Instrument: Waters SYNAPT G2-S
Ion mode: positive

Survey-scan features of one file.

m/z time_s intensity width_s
187.058 94 2.0e3 20
104.071 94 2.0e3 16
237.019 94 1.6e3 12
140.083 94 7.5e2 16
145.050 99 5.9e3 12
142.087 99 5.5e3 17
157.076 99 4.1e3 12
158.061 99 3.7e3 32
251.138 99 3.4e3 37
148.040 99 2.9e3 28
279.094 99 2.6e3 90
217.119 99 2.5e3 12
273.094 99 1.1e3 17
150.092 103 5.6e3 17
227.126 103 5.2e3 20
379.086 103 4.4e3 17
125.024 103 3.8e3 25
167.033 103 1.7e3 25
155.082 103 1.7e3 17
209.092 107 4.9e3 17
230.139 107 4.4e3 28
152.057 107 3.8e3 22
204.066 107 3.4e3 20
178.123 107 2.2e3 33
356.097 111 5.2e3 17
180.102 111 4.7e3 20
375.187 111 4.6e3 25
366.177 111 4.3e3 20
164.107 111 3.8e3 16
201.074 111 3.8e3 20
224.092 111 3.5e3 38
311.123 111 3.4e3 17
230.102 111 3.2e3 13
368.097 111 3.2e3 25
303.071 111 3.2e3 37
213.074 111 3.2e3 21
174.056 111 2.7e3 29
125.071 111 2.5e3 32
137.071 111 2.2e3 22
220.061 111 2.2e3 24
